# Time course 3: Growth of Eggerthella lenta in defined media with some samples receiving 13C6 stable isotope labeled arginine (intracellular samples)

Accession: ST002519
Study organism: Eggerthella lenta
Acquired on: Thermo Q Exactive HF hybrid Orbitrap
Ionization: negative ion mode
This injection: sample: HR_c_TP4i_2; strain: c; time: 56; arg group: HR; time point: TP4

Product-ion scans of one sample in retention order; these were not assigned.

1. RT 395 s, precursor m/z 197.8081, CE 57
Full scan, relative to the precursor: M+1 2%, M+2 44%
160.8421   35; 162.8392   100; 197.8081   95

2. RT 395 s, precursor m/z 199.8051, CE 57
162.8392   91; 164.8362   83; 199.8051   100

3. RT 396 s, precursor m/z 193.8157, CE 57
158.8467   100; 193.8156   50

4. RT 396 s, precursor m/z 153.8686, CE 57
118.8999   5; 153.8686   100

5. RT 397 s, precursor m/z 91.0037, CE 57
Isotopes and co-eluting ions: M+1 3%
54.0809   81; 63.9690   100; 68.4226   97

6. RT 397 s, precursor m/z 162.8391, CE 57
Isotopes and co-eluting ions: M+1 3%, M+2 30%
159.8606   1; 162.8392   100

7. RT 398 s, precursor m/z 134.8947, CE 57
99.9259   22; 100.9259   1; 134.8948   100

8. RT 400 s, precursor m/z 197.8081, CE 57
160.8422   35; 162.8392   91; 197.8082   100

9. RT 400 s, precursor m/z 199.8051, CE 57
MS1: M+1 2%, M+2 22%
162.8392   91; 164.8362   87; 199.8052   100

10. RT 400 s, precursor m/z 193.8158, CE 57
158.8468   100; 193.8156   51

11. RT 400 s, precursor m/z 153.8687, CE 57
118.8998   4; 153.8687   100

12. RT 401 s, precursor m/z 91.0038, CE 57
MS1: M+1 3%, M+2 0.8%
54.1003   75; 55.0243   100; 70.2863   90

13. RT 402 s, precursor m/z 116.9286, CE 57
73.0295   20; 99.0087   2; 99.9258   72; 100.9260   3; 116.9285   100

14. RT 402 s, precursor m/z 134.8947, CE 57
99.9258   19; 100.9262   1; 134.8947   100

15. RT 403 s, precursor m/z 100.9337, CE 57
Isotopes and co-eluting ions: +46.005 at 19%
99.9259   100; 99.9488   1; 100.9259   5; 100.9617   1

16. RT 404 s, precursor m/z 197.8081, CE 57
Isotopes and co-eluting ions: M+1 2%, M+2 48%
160.8422   39; 162.8392   100; 197.8082   90

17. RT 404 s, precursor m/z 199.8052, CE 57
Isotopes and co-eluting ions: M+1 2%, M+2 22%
162.8393   90; 164.8362   88; 199.8053   100

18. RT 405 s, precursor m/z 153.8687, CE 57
118.8998   4; 153.8687   100

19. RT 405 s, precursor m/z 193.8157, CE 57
158.8468   100; 193.8157   61

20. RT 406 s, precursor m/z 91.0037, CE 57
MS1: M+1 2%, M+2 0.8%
57.8632   100; 66.9679   85

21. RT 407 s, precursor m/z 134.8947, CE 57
65.9608   1; 99.9259   19; 134.8947   100

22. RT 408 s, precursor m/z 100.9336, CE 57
99.9259   100; 99.9481   1; 100.9257   4; 100.9334   2

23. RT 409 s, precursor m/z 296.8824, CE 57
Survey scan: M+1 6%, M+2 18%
83.9799   3; 128.9596   100; 129.5302   3; 201.6570   3; 266.4523   3; 278.8330   3

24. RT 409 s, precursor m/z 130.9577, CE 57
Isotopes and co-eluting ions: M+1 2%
56.0472   56; 87.0453   100; 101.0226   63; 110.0993   66; 126.9007   71

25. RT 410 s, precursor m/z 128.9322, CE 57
82.8179   99; 91.7234   100; 102.0510   100

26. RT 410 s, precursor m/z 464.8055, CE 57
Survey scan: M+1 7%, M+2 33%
62.9799   3; 128.9598   100; 138.8917   4; 146.8418   3; 195.9006   3; 212.9206   8; 296.8808   4; 390.7574   4; 413.8833   4

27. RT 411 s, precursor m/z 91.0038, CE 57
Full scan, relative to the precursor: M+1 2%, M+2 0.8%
53.1668   100

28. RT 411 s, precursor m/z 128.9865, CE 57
58.3122   100; 68.5537   92; 74.7971   73; 93.5682   99

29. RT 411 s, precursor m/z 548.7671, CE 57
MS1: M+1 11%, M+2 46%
128.9597   100; 212.9211   20; 288.0543   3; 296.8827   19

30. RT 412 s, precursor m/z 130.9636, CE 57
78.9557   88; 101.1647   76; 128.3577   100

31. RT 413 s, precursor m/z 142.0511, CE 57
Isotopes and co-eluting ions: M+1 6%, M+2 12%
58.6885   62; 89.0377   60; 142.0506   100

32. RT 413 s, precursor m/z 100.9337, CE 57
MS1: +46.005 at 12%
83.9942   78; 100.9327   100

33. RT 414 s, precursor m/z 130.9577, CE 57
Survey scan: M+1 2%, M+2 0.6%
53.2264   85; 53.3696   85; 56.5613   75; 75.8910   85; 78.5728   75; 87.0457   100; 108.8061   86

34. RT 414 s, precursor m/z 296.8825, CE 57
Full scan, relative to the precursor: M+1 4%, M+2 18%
68.7459   3; 93.5684   2; 97.5268   3; 128.9596   100; 137.3866   3; 157.8880   2; 214.4024   3

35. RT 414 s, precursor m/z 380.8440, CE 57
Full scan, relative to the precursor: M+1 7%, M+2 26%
50.9466   3; 104.9034   3; 128.9596   100; 212.9201   3; 222.0187   3; 300.8110   2; 302.1539   3

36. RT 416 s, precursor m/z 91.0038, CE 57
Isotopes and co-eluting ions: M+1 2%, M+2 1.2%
55.8692   78; 74.3619   99; 85.9803   100

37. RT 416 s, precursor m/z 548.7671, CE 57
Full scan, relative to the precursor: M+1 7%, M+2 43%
117.9728   5; 128.9596   100; 163.8548   5; 212.9215   14; 274.0704   5; 296.8824   20; 347.2824   5; 375.9872   5; 412.2182   5

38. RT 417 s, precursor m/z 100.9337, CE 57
99.9259   100; 99.9470   1; 100.9263   5; 100.9338   1

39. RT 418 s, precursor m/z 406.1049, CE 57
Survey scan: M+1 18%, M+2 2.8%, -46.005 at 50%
87.9252   26; 103.9203   100; 123.9467   76; 150.0089   16; 151.9405   15; 217.0054   16; 223.0016   22; 238.8471   27

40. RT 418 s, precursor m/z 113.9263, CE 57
50.2174   40; 62.0717   40; 62.4181   39; 65.0728   45; 68.1260   34; 97.9315   100; 103.6163   41
